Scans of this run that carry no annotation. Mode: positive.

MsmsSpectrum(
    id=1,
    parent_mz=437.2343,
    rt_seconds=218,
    ms2=[
    (225.0762,73),
    (233.0777,114),
    (298.9283,76),
    (333.1252,76),
    (338.1874,53),
    (437.2347,1000)
]
)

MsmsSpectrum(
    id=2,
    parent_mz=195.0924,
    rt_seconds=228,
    ms2=[
    (132.9639,58),
    (140.1045,63),
    (148.0484,55),
    (151.0580,99),
    (160.0299,58),
    (178.0671,114),
    (193.1554,81),
    (195.0927,1000)
]
)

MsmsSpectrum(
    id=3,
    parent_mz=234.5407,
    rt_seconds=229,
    ms2=[
    (117.0503,526),
    (135.0791,724),
    (177.1296,553),
    (181.0345,1000),
    (191.9761,592),
    (232.9993,645)
]
)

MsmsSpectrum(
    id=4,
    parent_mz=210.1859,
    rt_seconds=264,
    ms2=[
    (90.9070,75),
    (105.0330,447),
    (122.0958,76),
    (130.9888,67),
    (149.0601,1000),
    (149.0954,101),
    (150.0659,258),
    (167.1047,77),
    (208.1707,65)
]
)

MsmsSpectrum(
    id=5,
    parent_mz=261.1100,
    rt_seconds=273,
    ms2=[
    (98.9776,64),
    (117.0579,61),
    (167.9267,77),
    (177.0052,62),
    (184.0014,65),
    (189.0405,79),
    (209.9751,56),
    (214.9801,57),
    (227.1725,84),
    (243.2101,120),
    (244.0700,83),
    (259.1449,68),
    (261.1096,1000)
]
)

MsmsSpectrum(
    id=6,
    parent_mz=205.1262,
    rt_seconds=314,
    ms2=[
    (121.0903,681),
    (122.0871,336),
    (134.0953,362),
    (149.1247,247),
    (173.0919,251),
    (181.0332,243),
    (187.1127,528),
    (205.1251,1000)
]
)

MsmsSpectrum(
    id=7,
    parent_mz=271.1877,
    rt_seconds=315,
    ms2=[
    (143.0829,37),
    (156.1087,31),
    (159.1555,47),
    (165.1600,51),
    (228.1848,44),
    (229.0468,55),
    (248.1209,38),
    (253.1345,41),
    (254.1343,33),
    (262.1394,45),
    (269.0880,42),
    (271.1896,1000)
]
)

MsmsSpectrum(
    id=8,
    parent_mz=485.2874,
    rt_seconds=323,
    ms2=[
    (241.0652,117),
    (261.1098,1000),
    (262.1142,388),
    (267.1089,75),
    (337.2553,182),
    (353.6947,78),
    (371.6799,75),
    (383.7352,80),
    (412.2839,204),
    (413.2725,88),
    (430.2872,112),
    (431.2979,99),
    (466.3170,279),
    (470.2818,107)
]
)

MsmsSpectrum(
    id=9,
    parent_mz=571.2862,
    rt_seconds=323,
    ms2=[
    (182.1936,51),
    (229.0556,39),
    (259.1438,26),
    (261.1091,1000),
    (262.1136,156),
    (271.1841,55),
    (308.1618,35),
    (333.1664,296),
    (334.1731,56),
    (335.1736,93),
    (337.1048,43),
    (353.1377,23),
    (363.2019,34),
    (470.2884,33)
]
)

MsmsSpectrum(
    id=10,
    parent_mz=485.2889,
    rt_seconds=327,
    ms2=[
    (213.1591,268),
    (219.1262,268),
    (261.1107,776),
    (262.1103,293),
    (315.1627,321),
    (337.2528,382),
    (346.9908,272),
    (412.2800,1000),
    (413.2851,260),
    (430.3033,593),
    (448.3146,565),
    (466.3189,577),
    (467.3236,276),
    (470.2903,423)
]
)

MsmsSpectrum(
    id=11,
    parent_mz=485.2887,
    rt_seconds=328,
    ms2=[
    (158.0785,241),
    (173.0762,247),
    (233.0786,219),
    (257.1152,236),
    (261.1086,784),
    (262.1135,351),
    (275.0894,285),
    (287.1539,205),
    (337.2542,205),
    (412.2840,1000),
    (430.2939,271),
    (448.3012,282),
    (466.3166,441),
    (470.2885,192)
]
)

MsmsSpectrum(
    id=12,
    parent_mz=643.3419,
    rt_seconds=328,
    ms2=[
    (277.1163,81),
    (315.1535,68),
    (330.1690,67),
    (331.1513,94),
    (333.1686,1000),
    (334.1690,365),
    (335.1490,55),
    (335.1799,164),
    (336.1596,53),
    (345.0228,78),
    (413.2633,86),
    (513.0452,85),
    (641.2678,63),
    (641.3481,87)
]
)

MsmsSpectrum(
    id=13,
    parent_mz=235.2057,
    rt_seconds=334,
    ms2=[
    (91.0512,67),
    (93.0669,68),
    (132.0960,67),
    (135.0789,81),
    (136.0867,69),
    (149.0916,111),
    (174.1426,62),
    (185.0827,97),
    (189.0923,64),
    (215.1390,66),
    (219.1428,91),
    (233.0793,126),
    (233.1486,80),
    (235.2078,1000)
]
)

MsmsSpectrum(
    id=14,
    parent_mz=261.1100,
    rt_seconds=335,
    ms2=[
    (105.0727,53),
    (109.1002,99),
    (120.0814,39),
    (149.0980,81),
    (158.9973,37),
    (221.1540,46),
    (229.0570,56),
    (229.1762,58),
    (245.1150,78),
    (246.2060,65),
    (258.9618,79),
    (259.0980,37),
    (259.1367,87),
    (261.1106,1000)
]
)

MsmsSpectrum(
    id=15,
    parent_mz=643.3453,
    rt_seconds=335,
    ms2=[
    (279.1903,77),
    (331.0978,65),
    (333.1669,1000),
    (334.1700,288),
    (335.1814,206),
    (335.2379,61),
    (488.3004,57),
    (548.2438,54),
    (628.2907,65)
]
)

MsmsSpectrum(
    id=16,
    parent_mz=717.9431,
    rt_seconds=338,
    ms2=[
    (337.2505,262),
    (338.2542,155),
    (407.1840,136),
    (412.2836,1000),
    (413.2915,146),
    (430.2934,361),
    (431.3020,242),
    (448.2998,293),
    (466.3163,426),
    (467.3168,231),
    (488.2951,512),
    (504.2620,996),
    (505.2664,435),
    (717.9440,415)
]
)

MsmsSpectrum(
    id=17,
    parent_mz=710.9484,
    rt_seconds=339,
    ms2=[
    (209.1283,105),
    (319.2460,184),
    (337.2531,377),
    (412.2857,1000),
    (413.2836,273),
    (430.2940,496),
    (431.2995,304),
    (448.3062,229),
    (449.2986,175),
    (450.3177,114),
    (466.3139,728),
    (467.3160,365),
    (472.2609,101),
    (488.2943,356)
]
)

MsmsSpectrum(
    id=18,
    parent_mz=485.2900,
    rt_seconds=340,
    ms2=[
    (158.0824,228),
    (213.1604,230),
    (319.2451,257),
    (337.2505,985),
    (412.2851,910),
    (413.2691,210),
    (414.2769,252),
    (430.2959,460),
    (431.2995,245),
    (448.3026,472),
    (466.3155,1000),
    (467.3213,320),
    (470.2931,185),
    (485.2912,402)
]
)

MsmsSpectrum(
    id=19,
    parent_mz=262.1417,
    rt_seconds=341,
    ms2=[
    (98.9765,563),
    (136.0904,427),
    (163.1150,1000),
    (176.1125,593),
    (198.9780,515),
    (205.1196,650),
    (205.1539,427),
    (217.1626,554),
    (219.1629,456),
    (225.2254,582),
    (229.0545,593),
    (235.1123,816),
    (244.0949,641),
    (260.1379,418)
]
)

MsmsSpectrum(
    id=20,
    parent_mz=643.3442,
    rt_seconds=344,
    ms2=[
    (234.0855,21),
    (297.0980,20),
    (333.1685,1000),
    (334.1713,236),
    (335.1816,107),
    (336.1845,29),
    (419.2079,21),
    (438.1772,21)
]
)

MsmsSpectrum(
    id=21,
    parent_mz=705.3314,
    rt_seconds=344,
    ms2=[
    (163.1102,324),
    (261.0799,317),
    (279.0910,483),
    (280.0924,169),
    (297.1027,411),
    (357.0941,132),
    (375.1032,271),
    (393.1115,290),
    (483.2031,1000),
    (484.2083,358),
    (505.1430,135),
    (541.1638,138),
    (597.2255,261),
    (653.2866,279)
]
)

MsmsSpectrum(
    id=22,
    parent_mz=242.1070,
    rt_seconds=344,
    ms2=[
    (96.8628,441),
    (97.0645,552),
    (107.0515,346),
    (113.0603,338),
    (149.0543,360),
    (155.0796,441),
    (167.0689,684),
    (184.2125,449),
    (189.0590,1000),
    (207.0661,449),
    (209.0510,728),
    (223.0203,316),
    (225.0773,625),
    (240.1980,375)
]
)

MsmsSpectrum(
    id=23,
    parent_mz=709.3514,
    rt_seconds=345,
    ms2=[
    (149.0603,261),
    (163.1124,375),
    (261.0793,278),
    (279.0905,298),
    (357.0921,537),
    (375.1019,727),
    (393.1128,1000),
    (484.2066,324),
    (505.1447,368),
    (506.1480,287),
    (541.1628,425),
    (597.2260,265),
    (653.2881,435),
    (709.3516,542)
]
)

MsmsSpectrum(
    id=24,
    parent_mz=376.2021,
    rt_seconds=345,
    ms2=[
    (163.1119,40),
    (247.0862,196),
    (248.0909,51),
    (259.0878,50),
    (260.0955,410),
    (261.0982,89),
    (275.1144,137),
    (292.1425,32),
    (318.0613,43),
    (352.1341,58),
    (354.0735,47),
    (361.1787,56),
    (362.1771,36),
    (376.2018,1000)
]
)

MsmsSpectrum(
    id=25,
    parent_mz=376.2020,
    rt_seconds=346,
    ms2=[
    (147.0804,82),
    (229.0538,65),
    (247.0869,286),
    (248.0922,75),
    (259.0851,180),
    (260.0952,610),
    (261.0983,177),
    (262.1008,46),
    (275.1195,95),
    (276.1172,51),
    (293.0941,49),
    (352.1329,86),
    (361.1758,72),
    (376.2025,1000)
]
)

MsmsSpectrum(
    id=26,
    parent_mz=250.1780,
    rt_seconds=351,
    ms2=[
    (95.0879,337),
    (136.0867,1000),
    (137.0941,586),
    (148.1160,408),
    (149.0976,343),
    (150.1054,278),
    (163.1144,349),
    (164.1230,414),
    (165.1267,550),
    (169.0805,272),
    (177.0892,532),
    (235.0969,266),
    (248.1790,627),
    (250.1757,976)
]
)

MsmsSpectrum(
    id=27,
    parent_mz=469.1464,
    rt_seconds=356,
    ms2=[
    (145.0101,78),
    (181.0274,74),
    (189.1443,68),
    (233.0866,125),
    (245.1407,116),
    (259.1313,101),
    (265.8623,73),
    (295.0860,53),
    (333.1638,125),
    (347.1147,53),
    (412.2832,91),
    (413.2872,81),
    (467.2662,74),
    (469.1448,1000)
]
)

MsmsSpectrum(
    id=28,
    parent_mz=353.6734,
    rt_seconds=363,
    ms2=[
    (147.0782,70),
    (149.0625,51),
    (172.0807,39),
    (187.0316,68),
    (229.0546,1000),
    (230.0603,188),
    (231.0472,72),
    (263.2386,47),
    (295.1869,55),
    (315.1595,47),
    (337.2723,91),
    (338.2788,49),
    (351.2101,49),
    (352.1303,89)
]
)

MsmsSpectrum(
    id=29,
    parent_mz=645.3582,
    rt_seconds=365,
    ms2=[
    (277.1034,27),
    (295.1933,25),
    (297.0933,23),
    (315.0969,20),
    (331.1797,27),
    (333.1675,1000),
    (334.1719,208),
    (335.1823,619),
    (336.1856,113),
    (337.1040,184),
    (338.1081,27)
]
)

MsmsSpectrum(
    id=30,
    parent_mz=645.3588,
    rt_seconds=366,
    ms2=[
    (207.9857,23),
    (277.1013,36),
    (280.9984,24),
    (295.1964,53),
    (297.0876,91),
    (332.2471,29),
    (333.1668,1000),
    (334.1694,242),
    (335.1824,342),
    (336.1833,117),
    (337.1055,387),
    (337.1588,49),
    (338.1057,71),
    (371.1679,32)
]
)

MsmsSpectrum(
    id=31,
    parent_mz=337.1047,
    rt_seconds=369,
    ms2=[
    (121.1003,48),
    (128.0317,46),
    (170.9764,45),
    (181.1216,41),
    (205.1360,43),
    (293.1661,62),
    (309.1369,42),
    (313.0715,36),
    (319.1796,31),
    (334.1687,33),
    (335.1270,67),
    (335.1817,409),
    (335.2986,72),
    (337.1044,1000)
]
)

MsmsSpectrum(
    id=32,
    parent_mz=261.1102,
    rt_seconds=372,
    ms2=[
    (94.0693,82),
    (105.8979,84),
    (116.0566,77),
    (135.0448,78),
    (150.1074,97),
    (159.1229,78),
    (161.1026,80),
    (163.1129,163),
    (177.1270,127),
    (221.1591,82),
    (237.0372,84),
    (259.1368,174),
    (259.1656,97),
    (261.1097,1000)
]
)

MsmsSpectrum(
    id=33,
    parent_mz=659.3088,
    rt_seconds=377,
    ms2=[
    (293.0739,96),
    (329.0856,108),
    (333.1662,332),
    (334.1711,127),
    (349.1390,1000),
    (350.1423,232),
    (350.1928,85),
    (351.1453,230),
    (367.1443,454),
    (368.1462,107),
    (385.1526,279),
    (386.1579,92),
    (645.3091,108),
    (659.3107,556)
]
)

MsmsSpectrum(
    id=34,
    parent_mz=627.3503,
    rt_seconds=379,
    ms2=[
    (263.1357,60),
    (315.1647,43),
    (315.1954,102),
    (317.1353,76),
    (317.1719,90),
    (321.0330,53),
    (333.1671,1000),
    (334.1718,236),
    (334.2874,54),
    (335.1781,63),
    (337.1041,219),
    (340.1490,60),
    (343.1671,52),
    (367.1710,57)
]
)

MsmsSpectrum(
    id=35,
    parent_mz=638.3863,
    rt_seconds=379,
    ms2=[
    (149.0591,54),
    (209.1167,120),
    (237.1136,300),
    (238.1176,66),
    (255.1217,211),
    (293.1707,61),
    (311.1837,486),
    (312.1852,100),
    (329.1768,57),
    (331.1565,73),
    (331.1854,72),
    (333.1675,1000),
    (334.1746,73),
    (337.1033,99)
]
)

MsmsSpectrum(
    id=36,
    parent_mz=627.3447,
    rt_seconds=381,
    ms2=[
    (210.1192,61),
    (289.1849,63),
    (295.1868,48),
    (317.1767,81),
    (319.1883,82),
    (331.1489,44),
    (333.1673,1000),
    (334.1722,128),
    (336.1770,47),
    (337.1057,342),
    (338.1062,65),
    (342.7987,61),
    (351.1433,55),
    (624.3642,58)
]
)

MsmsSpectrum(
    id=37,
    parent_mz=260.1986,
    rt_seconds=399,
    ms2=[
    (149.0550,635),
    (163.1152,529),
    (179.1789,518),
    (187.1449,718),
    (193.1673,682),
    (219.1485,600),
    (237.1460,577),
    (260.2024,1000)
]
)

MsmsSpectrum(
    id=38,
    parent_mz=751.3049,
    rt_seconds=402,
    ms2=[
    (337.1068,150),
    (338.1208,41),
    (437.0562,23),
    (437.1938,1000),
    (438.1980,161),
    (440.2005,40),
    (597.2878,21)
]
)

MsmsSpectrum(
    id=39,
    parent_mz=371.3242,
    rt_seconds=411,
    ms2=[
    (94.9096,89),
    (149.0585,184),
    (159.0829,80),
    (175.0837,90),
    (229.0640,118),
    (245.0747,82),
    (261.0826,84),
    (268.2642,1000),
    (269.2702,285),
    (297.1841,79),
    (327.1872,77),
    (355.1349,66),
    (367.1549,82),
    (371.3228,82)
]
)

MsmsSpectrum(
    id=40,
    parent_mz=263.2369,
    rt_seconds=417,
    ms2=[
    (105.0701,112),
    (120.0783,91),
    (121.0871,132),
    (123.0789,105),
    (124.0863,81),
    (151.1139,123),
    (165.0932,84),
    (217.0748,93),
    (245.1885,101),
    (246.1563,83),
    (261.1105,210),
    (261.1423,107),
    (261.2191,137),
    (263.2396,1000)
]
)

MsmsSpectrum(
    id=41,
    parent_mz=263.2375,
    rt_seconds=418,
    ms2=[
    (107.0825,99),
    (112.9603,78),
    (121.0303,75),
    (121.0907,67),
    (123.0824,72),
    (126.0926,116),
    (132.8768,76),
    (135.0793,91),
    (162.1304,74),
    (181.1324,75),
    (261.1110,336),
    (261.1838,128),
    (261.2187,94),
    (263.2393,1000)
]
)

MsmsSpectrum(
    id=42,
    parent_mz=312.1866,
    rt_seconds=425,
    ms2=[
    (109.1023,89),
    (125.0601,149),
    (149.0597,1000),
    (153.0556,83),
    (191.1067,117),
    (192.1183,87),
    (209.1169,249),
    (210.1222,87),
    (237.1111,315),
    (238.1156,166),
    (255.1230,391),
    (265.1835,76),
    (293.1718,121),
    (294.2835,92)
]
)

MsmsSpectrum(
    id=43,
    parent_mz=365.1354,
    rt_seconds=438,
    ms2=[
    (189.0844,81),
    (204.0920,78),
    (263.1707,76),
    (307.0600,77),
    (311.7160,76),
    (325.1676,56),
    (327.1946,53),
    (331.2621,76),
    (343.1292,54),
    (348.2523,57),
    (349.2630,69),
    (363.1814,117),
    (363.2745,89),
    (365.1371,1000)
]
)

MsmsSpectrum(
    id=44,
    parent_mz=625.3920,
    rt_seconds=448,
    ms2=[
    (163.0784,98),
    (171.0605,90),
    (229.0530,175),
    (235.1696,160),
    (333.1693,215),
    (337.1013,125),
    (345.2430,98),
    (365.1358,315),
    (366.1394,91),
    (380.2268,90),
    (390.1513,90),
    (482.2367,90),
    (623.3550,95),
    (625.3906,1000)
]
)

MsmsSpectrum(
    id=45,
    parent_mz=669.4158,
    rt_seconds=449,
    ms2=[
    (175.0362,71),
    (235.1692,130),
    (318.1639,71),
    (361.2453,70),
    (365.1399,127),
    (367.1407,83),
    (385.2056,71),
    (409.1584,78),
    (409.7057,72),
    (415.2433,80),
    (433.1629,75),
    (528.8276,70),
    (666.4366,72),
    (669.4185,1000)
]
)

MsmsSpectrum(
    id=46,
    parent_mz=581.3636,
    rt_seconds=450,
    ms2=[
    (153.0900,39),
    (179.1091,48),
    (236.1686,49),
    (299.1758,66),
    (313.2324,49),
    (329.1442,49),
    (331.1570,50),
    (333.1703,39),
    (334.1681,49),
    (337.1050,115),
    (351.1381,72),
    (365.1302,75),
    (442.2586,38),
    (581.3659,1000)
]
)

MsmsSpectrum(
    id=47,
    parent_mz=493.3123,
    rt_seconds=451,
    ms2=[
    (104.1038,56),
    (181.0269,47),
    (184.0735,297),
    (235.1670,144),
    (236.1787,51),
    (237.2210,45),
    (239.1424,39),
    (257.1566,54),
    (258.1548,46),
    (261.1137,47),
    (281.2440,110),
    (282.2509,63),
    (299.1635,68),
    (493.3147,1000)
]
)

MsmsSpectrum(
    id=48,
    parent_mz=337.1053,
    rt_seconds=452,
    ms2=[
    (109.0628,83),
    (128.0677,51),
    (161.0969,84),
    (181.1028,48),
    (221.1181,252),
    (222.1212,46),
    (228.1417,54),
    (273.8798,49),
    (298.1550,64),
    (299.1602,250),
    (306.0906,45),
    (335.1848,54),
    (335.2174,73),
    (337.1056,1000)
]
)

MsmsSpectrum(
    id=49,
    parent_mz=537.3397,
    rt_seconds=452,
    ms2=[
    (161.0927,29),
    (187.0877,34),
    (221.1171,38),
    (241.2606,50),
    (243.1201,25),
    (259.1635,38),
    (261.1118,158),
    (262.1168,28),
    (281.2459,46),
    (299.1613,76),
    (401.3117,50),
    (534.3512,26),
    (535.3409,25),
    (537.3395,1000)
]
)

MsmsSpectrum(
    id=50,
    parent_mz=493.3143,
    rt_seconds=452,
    ms2=[
    (104.1067,37),
    (125.0005,38),
    (184.0732,172),
    (185.0762,41),
    (215.0021,27),
    (235.1683,35),
    (247.1368,27),
    (281.2501,29),
    (299.1650,75),
    (300.1634,30),
    (313.2787,33),
    (478.3326,77),
    (491.2220,31),
    (493.3142,1000)
]
)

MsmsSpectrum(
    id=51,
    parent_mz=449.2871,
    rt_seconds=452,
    ms2=[
    (171.1005,45),
    (173.0814,88),
    (184.0756,58),
    (212.1720,56),
    (228.0426,48),
    (229.0567,89),
    (253.2182,37),
    (259.0578,38),
    (259.1636,38),
    (299.1654,54),
    (333.1722,51),
    (336.1665,40),
    (337.1505,51),
    (449.2861,1000)
]
)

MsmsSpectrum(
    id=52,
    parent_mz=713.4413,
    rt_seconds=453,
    ms2=[
    (230.0532,65),
    (238.1159,69),
    (239.0943,65),
    (254.1010,74),
    (256.1149,84),
    (274.1431,83),
    (336.0852,95),
    (396.1768,66),
    (425.3384,80),
    (441.2595,86),
    (585.2534,65),
    (697.3270,72),
    (710.3769,126),
    (713.4420,1000)
]
)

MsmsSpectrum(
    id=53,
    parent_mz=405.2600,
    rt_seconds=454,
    ms2=[
    (125.0852,51),
    (139.1129,44),
    (142.0605,72),
    (163.0759,81),
    (195.0931,45),
    (200.1069,43),
    (202.1080,44),
    (211.1709,70),
    (223.1112,50),
    (266.2640,104),
    (391.9528,46),
    (398.1826,49),
    (402.3127,56),
    (405.2608,1000)
]
)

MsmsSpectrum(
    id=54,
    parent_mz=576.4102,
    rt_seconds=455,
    ms2=[
    (147.0843,395),
    (184.0749,433),
    (233.1910,1000),
    (266.2499,662),
    (279.1577,428),
    (299.1645,433),
    (337.1046,486),
    (365.1337,709),
    (365.2098,376),
    (447.2543,533),
    (559.3790,986),
    (560.3899,752),
    (574.1714,409),
    (576.4095,990)
]
)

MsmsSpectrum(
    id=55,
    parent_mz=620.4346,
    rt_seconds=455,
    ms2=[
    (133.0862,209),
    (184.0703,318),
    (233.1864,295),
    (277.2270,243),
    (313.2167,202),
    (337.1032,331),
    (365.1364,548),
    (366.1497,279),
    (542.4052,189),
    (566.2798,204),
    (603.4120,429),
    (604.4145,207),
    (605.4152,202),
    (620.4362,1000)
]
)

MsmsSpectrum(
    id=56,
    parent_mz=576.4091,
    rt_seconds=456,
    ms2=[
    (147.0789,283),
    (177.1155,283),
    (184.0745,270),
    (233.1910,241),
    (266.2503,323),
    (299.1659,254),
    (317.2060,345),
    (337.1083,362),
    (365.1403,368),
    (446.1729,238),
    (447.2675,248),
    (559.3851,573),
    (573.1751,300),
    (576.4040,1000)
]
)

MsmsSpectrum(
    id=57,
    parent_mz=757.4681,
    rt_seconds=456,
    ms2=[
    (184.0760,36),
    (196.1114,40),
    (339.2839,160),
    (365.1403,111),
    (369.1996,57),
    (401.3212,35),
    (421.2289,73),
    (445.2475,44),
    (461.2063,61),
    (477.7268,56),
    (567.4103,45),
    (577.5535,41),
    (754.5268,50),
    (757.4656,1000)
]
)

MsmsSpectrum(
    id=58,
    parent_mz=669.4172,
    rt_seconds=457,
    ms2=[
    (142.0604,9),
    (183.0968,8),
    (184.0730,11),
    (271.1449,12),
    (335.3391,8),
    (337.0978,16),
    (338.1099,8),
    (361.2275,13),
    (365.1365,26),
    (413.2666,18),
    (628.3382,9),
    (666.4731,16),
    (667.4626,9),
    (669.4176,1000)
]
)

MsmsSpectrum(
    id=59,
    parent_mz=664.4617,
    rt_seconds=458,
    ms2=[
    (121.0627,181),
    (133.0807,133),
    (133.0968,84),
    (233.1953,138),
    (234.1900,120),
    (277.2153,207),
    (286.3140,94),
    (337.1060,148),
    (365.1310,91),
    (366.1416,128),
    (603.4116,106),
    (647.4290,196),
    (648.4384,197),
    (664.4630,1000)
]
)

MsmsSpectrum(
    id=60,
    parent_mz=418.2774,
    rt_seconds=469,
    ms2=[
    (119.0464,109),
    (137.0583,85),
    (149.0235,95),
    (209.1901,88),
    (279.2791,371),
    (280.2829,347),
    (281.2937,122),
    (282.2257,808),
    (283.2264,385),
    (284.2296,73),
    (360.2757,73),
    (415.3312,303),
    (416.3326,390),
    (418.2778,1000)
]
)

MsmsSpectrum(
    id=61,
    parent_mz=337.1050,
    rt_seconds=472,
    ms2=[
    (140.1083,38),
    (240.2692,53),
    (247.0147,51),
    (249.1494,45),
    (277.1816,33),
    (301.2254,38),
    (333.9492,48),
    (335.1276,773),
    (335.1884,39),
    (337.1070,1000)
]
)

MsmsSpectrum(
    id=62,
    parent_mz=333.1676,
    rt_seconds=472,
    ms2=[
    (105.0359,311),
    (147.0770,213),
    (149.0599,809),
    (151.0848,209),
    (197.0106,336),
    (205.0845,433),
    (206.0871,191),
    (212.0927,231),
    (221.1210,188),
    (319.2572,220),
    (330.3464,209),
    (331.1887,292),
    (331.2286,383),
    (333.1689,1000)
]
)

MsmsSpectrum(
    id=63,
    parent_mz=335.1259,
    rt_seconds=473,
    ms2=[
    (91.0553,39),
    (174.1322,52),
    (189.1248,39),
    (249.1888,49),
    (264.2320,43),
    (273.0673,45),
    (317.1696,30),
    (319.2661,46),
    (333.1641,385),
    (333.2380,76),
    (333.2778,49),
    (333.3253,29),
    (335.1276,1000)
]
)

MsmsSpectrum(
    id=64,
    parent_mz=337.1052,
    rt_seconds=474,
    ms2=[
    (177.0547,53),
    (179.1062,43),
    (202.1275,74),
    (210.1901,54),
    (250.1569,42),
    (261.1846,40),
    (275.1561,55),
    (315.1883,44),
    (326.1452,60),
    (335.1251,448),
    (335.1845,49),
    (335.2012,42),
    (335.2656,41),
    (337.1055,1000)
]
)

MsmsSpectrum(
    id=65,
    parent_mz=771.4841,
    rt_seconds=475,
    ms2=[
    (136.0729,58),
    (148.1063,87),
    (184.0761,113),
    (196.1109,51),
    (337.1013,52),
    (353.3096,98),
    (391.1770,73),
    (554.7488,76),
    (567.2441,49),
    (589.5477,76),
    (767.5396,49),
    (771.4843,1000)
]
)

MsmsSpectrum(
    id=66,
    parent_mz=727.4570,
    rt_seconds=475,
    ms2=[
    (178.0989,81),
    (193.0786,72),
    (315.1697,72),
    (337.1073,119),
    (339.2838,66),
    (415.2188,68),
    (448.9121,68),
    (449.2872,69),
    (449.9746,74),
    (451.2538,68),
    (453.2839,67),
    (498.2072,68),
    (724.3841,79),
    (727.4592,1000)
]
)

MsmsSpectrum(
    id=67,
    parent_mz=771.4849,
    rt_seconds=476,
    ms2=[
    (184.0794,49),
    (229.0589,35),
    (287.1446,49),
    (319.0242,32),
    (344.1956,49),
    (415.9920,43),
    (462.2348,46),
    (545.3591,36),
    (562.2764,43),
    (724.9393,48),
    (750.5103,50),
    (768.5588,45),
    (771.4827,1000)
]
)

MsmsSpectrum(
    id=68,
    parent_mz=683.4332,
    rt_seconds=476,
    ms2=[
    (184.0752,50),
    (195.1247,50),
    (229.0537,102),
    (239.0914,52),
    (240.1009,38),
    (283.8860,56),
    (366.1318,59),
    (405.2563,37),
    (409.1824,65),
    (476.7627,73),
    (499.2599,55),
    (542.2800,63),
    (681.4197,58),
    (683.4312,1000)
]
)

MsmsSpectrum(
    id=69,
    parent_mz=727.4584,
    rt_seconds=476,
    ms2=[
    (184.0728,52),
    (279.2873,42),
    (301.1370,60),
    (335.2137,49),
    (337.1047,79),
    (381.3498,34),
    (413.2751,45),
    (419.1851,34),
    (508.3011,37),
    (641.3463,41),
    (660.3929,37),
    (723.5003,37),
    (724.3812,35),
    (727.4559,1000)
]
)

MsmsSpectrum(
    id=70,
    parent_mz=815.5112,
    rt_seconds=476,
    ms2=[
    (184.0694,62),
    (279.0480,71),
    (381.2072,71),
    (477.2274,71),
    (627.0973,72),
    (815.5096,1000)
]
)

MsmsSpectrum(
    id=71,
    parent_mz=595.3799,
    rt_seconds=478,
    ms2=[
    (184.0747,153),
    (229.0547,53),
    (301.1415,156),
    (302.1478,55),
    (307.1259,40),
    (317.1187,55),
    (317.2073,43),
    (317.2460,51),
    (321.2411,49),
    (336.1263,47),
    (339.1155,43),
    (369.1466,38),
    (593.4368,39),
    (595.3804,1000)
]
)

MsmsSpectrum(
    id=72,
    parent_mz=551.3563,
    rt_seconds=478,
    ms2=[
    (184.0763,102),
    (227.2063,75),
    (229.0514,143),
    (265.2628,59),
    (277.2151,88),
    (279.2793,87),
    (301.1418,224),
    (302.1451,154),
    (303.1544,55),
    (332.9108,58),
    (415.3406,94),
    (548.3315,59),
    (549.3675,91),
    (551.3533,1000)
]
)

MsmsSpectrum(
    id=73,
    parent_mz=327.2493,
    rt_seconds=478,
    ms2=[
    (57.0437,70),
    (179.0345,68),
    (193.1809,74),
    (209.1906,59),
    (239.1402,60),
    (247.2439,74),
    (271.1723,62),
    (285.2809,114),
    (289.2143,91),
    (303.2916,107),
    (305.1540,60),
    (307.2131,82),
    (307.2592,84),
    (327.2520,1000)
]
)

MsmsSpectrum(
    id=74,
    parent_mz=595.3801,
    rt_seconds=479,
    ms2=[
    (140.0786,41),
    (184.0693,95),
    (186.0816,48),
    (200.1013,36),
    (283.2234,65),
    (301.1402,120),
    (302.1410,47),
    (317.2162,42),
    (334.1666,37),
    (337.1024,52),
    (464.2823,43),
    (505.2908,35),
    (509.2603,48),
    (595.3790,1000)
]
)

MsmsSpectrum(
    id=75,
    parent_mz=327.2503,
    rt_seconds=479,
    ms2=[
    (95.0937,66),
    (104.0741,68),
    (111.0155,68),
    (155.1169,65),
    (179.1676,65),
    (203.9669,71),
    (213.0788,145),
    (267.2685,79),
    (285.2814,139),
    (286.2827,110),
    (302.1864,69),
    (318.2065,72),
    (325.2912,111),
    (327.2502,1000)
]
)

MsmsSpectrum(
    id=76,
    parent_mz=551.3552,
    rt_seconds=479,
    ms2=[
    (104.1086,41),
    (177.1140,43),
    (184.0696,68),
    (200.1102,76),
    (265.2648,63),
    (279.2793,67),
    (283.2248,186),
    (301.1408,136),
    (327.2022,44),
    (439.2357,49),
    (488.2786,54),
    (548.3203,64),
    (549.3427,59),
    (551.3560,1000)
]
)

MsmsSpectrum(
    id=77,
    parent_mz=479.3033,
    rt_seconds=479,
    ms2=[
    (142.0343,32),
    (184.0736,619),
    (185.0778,42),
    (187.0287,35),
    (209.1902,92),
    (229.0549,1000),
    (230.0561,195),
    (231.1758,35),
    (239.0964,33),
    (263.2036,32),
    (265.1593,33),
    (301.1365,52),
    (341.3058,58),
    (388.2852,37)
]
)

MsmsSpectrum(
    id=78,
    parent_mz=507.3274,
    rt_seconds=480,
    ms2=[
    (104.1063,87),
    (155.0689,86),
    (184.0713,85),
    (229.0578,46),
    (243.1199,37),
    (283.2245,71),
    (301.1408,494),
    (302.1444,89),
    (365.3040,79),
    (366.3040,37),
    (461.2152,36),
    (461.3860,36),
    (505.3136,51),
    (507.3278,1000)
]
)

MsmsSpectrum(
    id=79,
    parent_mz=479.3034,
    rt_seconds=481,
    ms2=[
    (104.1087,49),
    (124.9963,35),
    (184.0745,457),
    (185.0778,50),
    (187.0312,106),
    (209.1914,67),
    (227.1993,31),
    (228.0531,31),
    (229.0545,1000),
    (230.0595,117),
    (231.0523,130),
    (339.2874,35),
    (341.3073,36),
    (477.3270,35)
]
)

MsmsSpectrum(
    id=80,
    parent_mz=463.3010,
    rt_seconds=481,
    ms2=[
    (143.0564,47),
    (160.0252,48),
    (184.0737,372),
    (187.0315,70),
    (202.0419,64),
    (209.1912,77),
    (229.0542,532),
    (230.0560,92),
    (251.0941,65),
    (324.2790,65),
    (337.1630,61),
    (447.3094,77),
    (449.2241,64),
    (463.3035,1000)
]
)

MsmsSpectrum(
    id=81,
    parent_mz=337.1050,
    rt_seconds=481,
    ms2=[
    (174.1347,72),
    (175.0746,62),
    (191.0705,48),
    (209.1861,109),
    (257.1354,62),
    (261.1481,47),
    (291.1365,54),
    (293.1718,58),
    (296.1886,59),
    (321.2752,109),
    (335.1839,78),
    (335.2547,63),
    (335.2939,77),
    (337.1069,1000)
]
)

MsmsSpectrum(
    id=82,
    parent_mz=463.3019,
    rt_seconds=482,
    ms2=[
    (184.0723,385),
    (185.0758,58),
    (187.0316,78),
    (209.1878,70),
    (229.0546,672),
    (231.1716,60),
    (251.0933,85),
    (253.2160,56),
    (306.6797,58),
    (324.2686,54),
    (325.2715,63),
    (337.1636,51),
    (447.3105,85),
    (463.3029,1000)
]
)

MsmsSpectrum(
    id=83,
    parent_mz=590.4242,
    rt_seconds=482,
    ms2=[
    (121.0676,123),
    (165.0921,121),
    (177.1143,144),
    (184.0749,263),
    (200.1025,129),
    (229.0510,187),
    (247.2087,157),
    (315.1625,111),
    (333.1584,131),
    (337.1115,113),
    (365.1361,147),
    (470.2322,142),
    (573.3978,309),
    (590.4255,1000)
]
)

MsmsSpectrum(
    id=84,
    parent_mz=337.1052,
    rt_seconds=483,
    ms2=[
    (235.1486,55),
    (237.2331,56),
    (245.1553,75),
    (265.1590,57),
    (267.9709,56),
    (271.1906,56),
    (272.8142,56),
    (293.1620,75),
    (315.1767,62),
    (317.2786,82),
    (335.1712,56),
    (335.2167,84),
    (335.2541,89),
    (337.1029,1000)
]
)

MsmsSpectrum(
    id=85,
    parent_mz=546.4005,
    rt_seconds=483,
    ms2=[
    (121.0642,161),
    (165.0909,193),
    (177.1096,176),
    (247.2058,208),
    (265.1752,173),
    (284.1541,182),
    (291.2322,216),
    (292.2332,255),
    (301.1424,186),
    (337.1018,343),
    (403.2302,368),
    (529.3773,944),
    (530.3705,212),
    (546.4015,1000)
]
)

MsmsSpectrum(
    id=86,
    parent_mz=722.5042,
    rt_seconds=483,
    ms2=[
    (71.8992,151),
    (121.0624,127),
    (133.0834,284),
    (184.0740,260),
    (204.0946,124),
    (247.2067,203),
    (291.2326,251),
    (337.1006,153),
    (375.2559,129),
    (419.1818,179),
    (439.1685,127),
    (705.4670,249),
    (706.4764,162),
    (722.5020,1000)
]
)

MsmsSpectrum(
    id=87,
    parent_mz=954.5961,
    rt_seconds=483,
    ms2=[
    (90.8786,21),
    (184.0736,203),
    (185.0794,28),
    (187.0335,38),
    (228.8600,26),
    (229.0548,1000),
    (230.0587,117),
    (231.0510,49),
    (651.1644,20),
    (952.6230,20),
    (954.5948,201)
]
)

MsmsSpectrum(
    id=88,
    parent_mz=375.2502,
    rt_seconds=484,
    ms2=[
    (171.0885,65),
    (175.0754,60),
    (209.1964,47),
    (249.1331,53),
    (274.1247,72),
    (311.1544,48),
    (333.1856,86),
    (337.1770,65),
    (355.2375,48),
    (357.2104,61),
    (373.2226,58),
    (373.3124,154),
    (375.2516,1000)
]
)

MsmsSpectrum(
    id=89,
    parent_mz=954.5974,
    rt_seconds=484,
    ms2=[
    (160.0269,40),
    (184.0725,90),
    (187.0331,22),
    (228.0503,28),
    (229.0546,1000),
    (230.0575,174),
    (231.0513,76),
    (954.5934,239)
]
)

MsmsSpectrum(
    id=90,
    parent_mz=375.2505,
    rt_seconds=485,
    ms2=[
    (156.1414,62),
    (169.1322,67),
    (190.0506,64),
    (196.1693,63),
    (205.0930,63),
    (229.0548,65),
    (270.1580,70),
    (289.0697,67),
    (315.2825,63),
    (329.1618,99),
    (359.1841,65),
    (373.2145,72),
    (373.3097,89),
    (375.2500,1000)
]
)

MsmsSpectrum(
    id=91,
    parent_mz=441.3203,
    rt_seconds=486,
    ms2=[
    (133.0850,62),
    (165.0918,105),
    (209.1147,92),
    (209.1917,205),
    (210.1932,62),
    (231.1730,1000),
    (232.1761,176),
    (233.1841,97),
    (235.1687,54),
    (235.1990,53),
    (249.1825,68),
    (315.1792,227),
    (316.1852,59),
    (441.3219,110)
]
)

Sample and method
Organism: Tunicata
Mass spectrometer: Bruker Maxis qTOF
Preparation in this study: Tunicate extracts analysed on a Bruker Maxis qTOF mass spectrometer.
Run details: method: Bruker Maxis qTOF; material: tunicate extract; setting: South Africa marine collection
Title: South African Tunicate Collection
Keywords: Tunicates
